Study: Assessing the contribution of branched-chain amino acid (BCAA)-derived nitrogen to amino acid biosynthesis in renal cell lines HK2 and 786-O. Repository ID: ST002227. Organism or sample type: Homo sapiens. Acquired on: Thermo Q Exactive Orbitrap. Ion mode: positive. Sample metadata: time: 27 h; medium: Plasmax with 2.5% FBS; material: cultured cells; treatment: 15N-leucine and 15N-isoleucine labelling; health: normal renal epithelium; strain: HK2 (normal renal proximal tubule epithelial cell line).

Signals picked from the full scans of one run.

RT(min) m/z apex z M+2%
12.02 277.094 1.3e5 - -
12.02 432.067 1.1e5 - -
12.02 302.146 1.1e5 - -
12.04 264.120 6.2e5 - -
12.04 194.117 4.8e5 - -
12.04 340.027 2.5e5 - -
12.04 342.201 1.7e5 - -
12.04 132.065 1.7e5 - -
12.04 304.160 1.2e5 - -
12.04 112.069 9.0e4 - -
12.06 132.114 4.2e5 - -
12.06 164.008 4.1e5 - -
12.06 184.100 1.9e5 - -
12.06 205.081 1.5e5 - -
12.06 395.159 1.3e5 - -
12.06 156.101 1.2e5 - -
12.06 155.117 1.1e5 - -
12.06 220.003 1.1e5 - -
12.06 184.139 1.1e5 - -
12.06 164.136 1.0e5 - -
12.06 252.158 1.0e5 - -
12.06 256.174 9.1e4 - -
12.08 106.086 3.1e5 - -
12.08 147.076 2.6e5 - -
12.08 639.122 2.1e5 - -
12.08 283.966 1.5e5 - -
12.08 205.034 1.4e5 - -
12.08 100.039 1.3e5 - -
12.08 408.367 1.3e5 - -
12.08 450.017 1.2e5 - -
12.08 247.165 1.0e5 - -
12.08 115.075 9.0e4 - -
12.10 264.158 1.6e5 - -
12.10 128.143 1.1e5 - -
12.12 309.086 8.3e5 - -
12.12 429.032 5.4e5 - -
12.12 245.056 2.2e5 - -
12.12 293.097 2.0e5 - -
12.12 228.268 1.0e5 - -
12.14 316.283 3.7e5 - -
12.14 138.054 2.0e5 - -
12.14 180.101 1.3e5 - -
12.14 481.883 1.2e5 - -
12.14 220.177 1.2e5 - -
12.14 188.127 1.1e5 - -
12.16 160.042 3.0e5 - -
12.16 260.127 1.3e5 - -
12.16 217.987 1.2e5 - -
12.19 204.086 4.6e5 - -
12.19 250.987 1.8e5 - -
12.19 144.047 1.8e5 - -
12.19 198.112 1.5e5 - -
12.19 170.057 9.3e4 - -
12.19 246.132 9.1e4 - -
12.19 244.032 9.0e4 - -
12.21 266.114 3.0e5 - -
12.21 172.096 2.8e5 - -
12.21 338.075 2.6e5 - -
12.21 158.081 2.2e5 - -
12.21 139.097 1.4e5 - -
12.21 228.122 1.3e5 - -
12.21 267.106 1.2e5 - -
12.21 144.963 1.0e5 - -
12.23 130.049 7.5e5 - -
12.23 258.109 6.6e5 - -
12.23 162.112 5.2e5 - -
12.23 122.071 3.7e5 - -
12.23 191.065 3.1e5 - -
12.23 133.080 1.4e5 - -
12.23 437.132 1.3e5 - -
12.23 149.063 1.3e5 - -
12.23 131.047 1.1e5 - -
12.23 580.781 1.1e5 - -
12.23 165.113 1.0e5 - -
12.23 578.773 1.0e5 - -
12.23 171.076 1.0e5 - -
12.23 226.106 9.9e4 - -
12.25 260.010 4.0e5 - -
12.25 316.960 2.9e5 - -
12.25 373.910 2.8e5 - -
12.25 433.885 2.1e5 - -
12.25 436.877 1.2e5 - -
12.25 353.919 9.5e4 - -
12.27 460.822 5.6e5 - -
12.27 416.859 4.6e5 - -
12.27 137.058 1.5e5 - -
12.27 414.883 1.2e5 - -
12.29 447.066 1.0e6 1 -
12.29 438.841 9.5e5 - -
12.29 275.933 1.9e5 - -
12.29 452.842 1.4e5 - -
12.29 140.081 1.2e5 - -
12.31 336.893 3.4e5 - -
12.31 324.058 2.9e5 - -
12.31 262.143 1.6e5 - -
12.31 558.799 1.0e5 - -
12.31 163.097 9.7e4 - -
12.33 218.983 8.0e5 - -
12.33 430.860 2.7e5 - -
12.33 187.998 2.0e5 - -
12.33 676.749 1.0e5 - -
12.33 300.982 1.0e5 - -
12.33 189.997 9.2e4 - -
12.35 98.984 1.1e6 - -
12.35 240.924 3.8e5 - -
12.35 358.875 3.4e5 - -
12.35 183.974 2.5e5 - -
12.35 193.133 1.3e5 - -
12.35 138.066 9.0e4 - -
12.37 142.948 1.1e6 - -
12.37 121.966 2.1e5 - -
12.37 188.957 1.9e5 - -
12.37 482.804 1.7e5 - -
12.37 177.957 1.2e5 - -
12.37 188.091 1.1e5 - -
12.37 528.837 1.1e5 - -
12.37 277.179 9.4e4 - -
12.40 103.955 9.9e5 - -
12.40 105.953 5.1e5 - -
12.40 338.900 2.1e5 - -
12.40 256.927 1.9e5 - -
12.40 236.994 1.5e5 - -
12.40 141.090 1.1e5 - -
12.40 215.022 1.1e5 - -
12.40 206.102 1.1e5 - -
12.40 430.038 9.7e4 - -
12.40 200.200 9.4e4 - -
12.40 202.107 9.0e4 - -
12.42 276.195 8.8e5 - -
12.42 176.961 5.7e5 - -
12.42 145.979 2.5e5 - -
12.42 199.179 9.7e4 - -
12.44 289.255 2.5e5 - -
12.44 423.032 1.7e5 - -
12.44 164.091 9.0e4 - -
12.46 203.006 2.7e5 - -
12.46 567.060 2.0e5 - -
12.46 244.117 1.5e5 - -
12.46 144.998 1.1e5 - -
12.46 639.121 9.3e4 - -
12.48 134.044 5.8e5 - -
12.48 589.042 5.1e5 1 -
12.48 144.964 1.6e5 - -
12.48 611.023 1.5e5 - -
12.48 184.066 1.2e5 - -
12.48 212.123 1.1e5 - -
12.48 123.964 1.1e5 - -
12.50 177.050 5.0e5 - -
12.50 406.005 2.3e5 - -
12.50 144.976 2.1e5 - -
12.50 135.041 1.3e5 - -
12.50 212.108 1.3e5 - -
12.50 665.036 1.2e5 - -
12.52 178.047 1.3e5 - -
12.52 147.977 1.2e5 - -
12.52 199.032 9.3e4 - -
12.54 240.141 5.2e5 - -
12.54 260.196 3.8e5 - -
12.54 212.086 2.5e5 - -
12.54 360.882 2.0e5 - -
12.54 678.757 9.0e4 - -
12.56 712.643 1.4e5 - -
12.56 720.788 1.3e5 - -
12.58 258.662 5.4e5 2 -
12.58 291.129 2.2e5 - -
12.60 262.906 5.9e5 - -
12.60 712.292 9.8e4 - -
12.63 134.117 4.2e5 - -
12.63 550.173 2.0e5 - -
12.65 98.984 7.6e5 - -
12.65 550.062 1.7e5 - -
12.65 190.957 1.7e5 - -
12.65 176.037 1.6e5 - -
12.65 144.989 1.2e5 - -
12.65 145.000 1.0e5 - -
12.67 706.079 1.2e6 - -
12.67 538.081 1.3e5 - -
12.69 549.508 1.3e5 3 -
12.69 334.123 1.2e5 - -
12.69 550.818 9.7e4 - -
12.71 616.566 1.5e5 - -
12.71 319.112 1.1e5 - -
12.73 427.093 2.2e5 - -
12.73 277.198 2.1e5 - -
12.73 720.219 1.7e5 - -
12.73 458.859 1.6e5 - -
12.75 619.194 1.2e6 - -
12.75 706.222 1.1e6 - -
12.75 705.936 8.4e5 - -
12.75 619.319 6.3e5 - -
12.75 549.729 1.8e5 - -
12.75 109.101 1.3e5 - -
12.75 630.692 1.0e5 - -
12.75 664.538 9.9e4 - -
12.77 617.695 5.7e5 - -
12.77 212.063 1.3e5 - -
12.77 261.036 9.9e4 - -
12.77 84.063 9.5e4 - -
12.79 705.793 3.5e5 - -
12.79 549.951 2.2e5 3 -
